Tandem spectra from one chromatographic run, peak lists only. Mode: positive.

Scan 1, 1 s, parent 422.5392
149.012 100
131.001 99
167.022 55
393.965 14
98.975 13
134.994 10
415.971 8
247.927 8
371.965 8

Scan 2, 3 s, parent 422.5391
149.011 100
167.023 98
131.001 78
331.952 18
98.975 11
393.977 10
415.964 10

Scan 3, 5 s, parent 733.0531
622.026 100
149.013 34
644.013 31
377.018 30
131.000 27
167.020 18
602.023 17
623.029 16
376.736 8
624.039 6
397.026 6
643.954 5
645.019 5

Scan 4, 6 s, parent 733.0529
622.029 100
644.007 30
131.001 27
149.012 24
377.017 20
167.021 18
602.027 11
623.032 10
386.022 8
151.011 5
603.048 4

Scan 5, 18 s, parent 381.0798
202.060 100
133.061 40
381.078 35
194.070 30
193.053 15
156.036 12
214.035 12
171.042 11
265.075 9
232.044 8
223.066 8
116.033 7
249.074 7
186.042 7
129.030 7
208.067 7
230.100 6
142.050 6
239.044 6
185.062 5
163.048 5
175.045 5
205.055 5
138.035 5
201.053 5
249.043 5
157.051 5
187.052 5

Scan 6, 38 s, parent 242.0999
215.128 100
242.102 59
167.022 41
149.009 39
138.057 36
178.049 32
107.047 31
131.002 30
173.106 30
134.060 27
150.056 27
124.040 22
196.062 22
123.045 22
214.120 22
216.113 18
131.048 18
166.082 17
124.073 14
85.028 14
110.059 14
153.073 13
113.019 13
141.105 13
84.046 13

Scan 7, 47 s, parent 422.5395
149.012 100
131.000 83
167.024 63
397.029 18
136.075 17
130.048 16
239.022 15
393.966 15
331.953 14
243.043 13

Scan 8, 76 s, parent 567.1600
391.092 100
233.033 86
251.044 79
347.100 74
349.081 68
293.054 58
231.054 34
329.091 33
305.090 32
209.033 27
275.044 26
269.056 25
373.081 23
287.081 22
249.064 21
215.022 20
331.071 19
392.095 17
285.100 15
307.071 14
207.053 13
189.043 11
223.048 10
348.105 10
205.038 10
289.058 10
213.042 9
191.023 9

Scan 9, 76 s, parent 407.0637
205.016 100
161.025 44
177.021 44
283.062 35
187.005 35
273.077 31
259.062 30
255.067 28
219.032 23
285.042 22
247.025 20
159.010 19
249.004 18
245.083 17
150.969 15
203.002 15
228.045 13
275.058 13
136.077 12
191.000 12
221.010 12
158.003 12
206.016 12
231.067 10
230.996 10
303.052 10
163.003 9
132.958 9

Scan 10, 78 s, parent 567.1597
391.091 100
233.033 92
251.044 86
347.102 65
349.081 64
293.053 58
231.054 34
329.090 31
269.055 31
275.043 31
305.091 27
215.023 25
209.033 25
373.081 25
331.069 19
249.064 19
287.081 19
285.102 17
307.069 16
392.093 16
205.038 12
207.053 12
223.049 11
189.044 11
348.104 10
350.084 9
191.022 9
289.060 8

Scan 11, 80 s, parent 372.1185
199.057 100
135.031 50
196.050 30
182.051 15
183.058 11
113.036 11
205.051 10
209.034 10
233.032 10
122.041 8
121.034 8
251.043 8
223.049 7
112.028 6
126.027 5
207.053 5
168.053 5
191.023 5
161.062 5
200.061 4
269.058 4
189.044 4
174.057 4
160.056 4
187.029 3
131.071 3
169.063 3
152.060 3

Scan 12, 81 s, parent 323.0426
164.984 100
148.989 32
205.015 23
261.042 18
134.973 16
146.975 15
206.993 13
177.021 12
150.968 10
116.964 9
187.003 7
162.989 7
231.029 6
163.040 6
176.984 6
165.989 5
159.011 5
233.046 5
203.035 5
263.023 5
149.012 4
229.021 4
120.080 4
166.986 4
132.958 4
199.005 3
144.994 3
161.025 3

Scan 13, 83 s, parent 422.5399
149.012 100
131.002 61
167.023 52
98.974 18
112.991 10
233.037 9
331.954 9
333.054 8
136.074 8

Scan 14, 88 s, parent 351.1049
351.105 100
149.012 11
131.002 9
167.025 9
120.082 5

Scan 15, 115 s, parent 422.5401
131.001 100
149.011 98
165.054 86
167.022 42
249.072 26
317.103 24
123.043 12
166.056 11
393.962 10
153.058 9
147.048 9
98.977 9
112.990 8
331.953 8

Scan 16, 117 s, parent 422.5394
165.055 100
131.000 100
167.022 76
149.013 51
317.101 33
249.072 20
123.045 18
147.044 15
166.057 15
393.970 12
153.005 11
415.973 10
311.946 9

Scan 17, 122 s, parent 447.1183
165.055 100
317.103 49
149.012 28
289.059 25
167.022 18
131.001 18
233.034 17
307.069 11
123.044 10
166.058 7
251.043 6
318.107 6
164.984 6
207.064 5
147.044 5
215.022 4
153.054 3
290.063 3
197.012 3
299.092 2
163.040 2

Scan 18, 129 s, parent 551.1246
163.039 100
429.070 12
411.061 12
164.043 9
273.029 7
135.045 6
145.028 4
249.031 4
393.046 4
405.074 4
265.154 3
255.016 3
231.015 2
374.074 2
430.075 2
447.082 2
237.010 2
341.054 2

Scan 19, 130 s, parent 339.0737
163.039 100
273.028 40
135.044 28
237.030 25
219.017 22
237.008 15
255.015 14
145.028 13
117.032 13
164.042 13
189.008 12
231.016 9
249.028 8
185.013 8
197.013 7
215.022 7
143.002 7
161.011 7
146.030 7
170.997 7
201.004 7
169.017 6
98.979 6
267.040 6
175.007 5
135.018 5
187.027 5
89.039 5

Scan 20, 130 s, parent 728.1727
377.085 100
163.039 74
378.087 11
355.103 10
164.041 8
374.076 7
375.126 3
585.109 3
429.068 3
411.061 3
551.126 2

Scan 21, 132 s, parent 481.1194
163.038 100
273.027 29
411.062 22
429.070 20
341.053 19
237.027 19
255.021 13
97.028 12
393.067 11
164.041 11
231.016 10
399.062 9
127.037 8
85.029 8
375.059 8
237.003 8
219.016 7
249.026 7
371.069 7
213.007 7
291.036 6
99.045 6
333.048 6
323.044 6
135.044 6
267.035 5
309.051 5
381.042 5

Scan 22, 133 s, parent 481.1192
163.038 100
273.026 26
393.070 26
411.061 25
429.073 19
341.055 17
237.013 13
219.016 11
371.065 10
145.027 10
135.045 10
249.028 9
255.030 8
127.039 8
85.025 8
165.053 8
323.045 8
185.010 7
164.043 6
161.013 6
163.011 6
257.027 5
333.049 5

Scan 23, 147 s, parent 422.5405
149.011 100
167.023 83
131.002 56
165.055 49
123.044 19
317.104 16
147.045 15
112.992 12
86.098 12
98.977 11
413.980 9
215.140 9
274.062 9
373.967 8

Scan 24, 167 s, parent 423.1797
165.054 100
149.012 45
317.102 41
123.044 28
131.001 22
207.067 20
167.024 14
147.044 13
318.106 13
149.073 12
139.042 8
166.060 8
119.001 7
136.074 7
177.053 7
415.970 7
177.008 6
153.057 6
112.991 6
91.053 6
331.951 6

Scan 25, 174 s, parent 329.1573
329.156 100
86.097 25
72.081 24
185.164 14
171.148 8
189.006 8
177.006 7
158.996 6
170.997 5
163.109 4
149.059 4
163.039 4

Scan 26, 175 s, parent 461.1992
461.198 100
241.125 12
165.054 8
329.156 8
391.123 6
207.065 5
123.046 4
242.129 3
86.098 3
317.096 3
186.109 3
167.105 3
120.082 2
263.175 2
200.040 2
165.020 2
195.064 2
163.039 2
343.119 2
179.071 2
147.044 2
173.134 2
191.141 2
136.075 2
236.059 2
167.018 2
156.036 2
213.049 2

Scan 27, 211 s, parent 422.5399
149.012 100
131.002 64
202.109 60
145.049 37
167.023 36
143.096 30
123.116 28
216.121 27
346.148 23
112.990 18
228.121 17
100.988 16
395.036 14
413.971 14
347.154 14
223.045 13
123.040 12
411.986 12

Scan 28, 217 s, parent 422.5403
149.012 100
131.001 56
167.023 27
202.106 10
287.056 9
331.046 9
119.002 7
216.122 7

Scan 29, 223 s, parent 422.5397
149.012 100
131.001 63
167.023 45
202.107 19
98.973 15
120.081 13
190.040 12
116.987 11
331.956 10

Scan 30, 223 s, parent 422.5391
131.002 100
149.012 94
167.021 64
98.974 24
210.114 21
202.110 20
393.970 17
160.135 17
194.116 14
415.978 14
274.931 13

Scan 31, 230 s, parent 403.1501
191.070 100
123.043 68
165.054 43
343.119 42
147.044 22
207.065 17
149.011 16
202.108 15
179.067 14
192.075 10
197.125 9
86.095 9
160.133 8
221.078 8
143.095 8
344.120 7
161.063 6
318.104 6
317.100 6
123.118 6
203.071 6
137.061 6
166.056 5
177.008 5
196.147 5
139.072 5
200.129 5
233.082 5

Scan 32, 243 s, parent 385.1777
385.178 100
202.107 19
143.093 9
149.014 9
245.152 9
216.122 9
123.117 9
145.049 8
255.113 7
227.137 6
84.080 5
140.145 5
131.001 5
228.127 5

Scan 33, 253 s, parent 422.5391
131.001 100
149.012 95
167.021 72
98.976 17
247.930 12
116.987 12
393.968 11
265.941 8
290.929 8
415.969 8

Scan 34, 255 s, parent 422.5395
149.012 100
131.001 90
167.023 42
98.976 14
415.968 12
393.975 11
116.986 11
413.975 9
168.028 9
153.005 8

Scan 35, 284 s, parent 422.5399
149.011 100
131.002 72
167.022 37
98.975 16
393.960 9
112.991 9
153.005 8
337.996 7
100.994 7
119.004 7
289.942 7

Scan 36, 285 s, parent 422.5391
149.012 100
131.001 97
167.022 46
223.049 14
413.979 14
393.972 14
112.991 10
100.992 9
116.984 8
373.973 8
98.976 8
332.956 8
353.954 8
330.997 7
258.025 7

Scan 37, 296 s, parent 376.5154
191.070 100
123.044 53
343.117 26
147.044 23
149.011 17
179.069 14
165.055 11
207.064 10
192.074 10
131.001 8
167.022 6
341.179 6
344.121 5
221.079 5
163.077 5
193.084 5
233.083 4
161.061 4
119.047 4
215.068 4
189.055 3
148.049 3
135.082 3
137.060 3
229.092 3
124.043 3
98.976 3
325.102 3

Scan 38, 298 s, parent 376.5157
191.070 100
123.044 47
147.043 33
149.013 30
343.121 29
167.022 17
165.056 17
131.001 15
207.065 15
192.074 15
179.070 12
185.130 8
193.080 7
344.120 6
203.071 6
332.179 6
161.058 6
191.040 6
124.048 5
341.174 5
189.054 5
121.101 5
221.079 5
341.682 4
119.046 4
141.052 4

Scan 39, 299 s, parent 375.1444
191.070 100
123.044 64
147.045 27
343.117 27
179.069 19
149.012 15
165.055 13
207.065 11
325.109 11
192.073 10
131.000 10
221.082 8
167.025 8
135.043 7
193.089 5
161.056 5
203.072 5
344.128 4
175.074 4
233.079 4
163.070 4
137.023 4
341.182 4
208.071 3
119.052 3

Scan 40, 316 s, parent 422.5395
149.012 100
131.001 90
167.023 81
98.976 20
223.050 16
112.990 14
393.980 11
331.952 10
307.993 9
100.988 9
373.965 8
413.979 8

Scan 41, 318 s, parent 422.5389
149.012 100
131.002 61
167.024 44
393.967 17
134.997 12
415.979 12
202.107 10
373.958 9
247.932 8
287.946 8
132.006 8
297.991 8
185.027 8
204.971 7

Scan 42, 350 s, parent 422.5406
149.012 100
167.023 65
131.003 47
98.976 17
134.996 12
373.971 9
393.969 8
191.024 7
413.974 7

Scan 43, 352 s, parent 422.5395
149.012 100
131.001 93
167.022 75
415.966 18
98.975 18
135.001 17
393.973 14
331.950 12

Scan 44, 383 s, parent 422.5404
149.013 100
131.002 88
167.023 51
112.992 18
289.947 13
168.025 11
116.980 11
204.973 10
351.963 10

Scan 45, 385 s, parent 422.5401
131.002 100
149.012 93
167.023 57
413.981 16
329.955 13
415.979 12
135.000 11

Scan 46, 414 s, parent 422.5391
149.012 100
131.001 73
167.023 48
223.048 16
413.981 13
116.985 11
415.973 10

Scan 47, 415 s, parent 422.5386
149.011 100
167.021 73
131.002 58
98.974 27
112.989 22
134.997 17
415.966 14
351.958 12

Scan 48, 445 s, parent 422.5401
149.013 100
131.003 54
167.022 40
241.056 18

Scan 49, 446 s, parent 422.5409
131.001 100
149.013 57
167.022 47
135.002 19

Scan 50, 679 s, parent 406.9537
135.003 100
184.978 18
132.986 15
405.264 5

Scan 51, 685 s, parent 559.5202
559.518 100
135.003 12
184.981 4
132.988 3
179.028 3
158.962 2
247.020 1
296.995 1
226.955 1

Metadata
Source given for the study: food metagenome
MS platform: maXis
Material: food and beverage
Extract: ethanol
Method: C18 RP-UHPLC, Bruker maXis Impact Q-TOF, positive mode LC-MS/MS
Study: Global Foodomics dataset 3500
Keywords: food
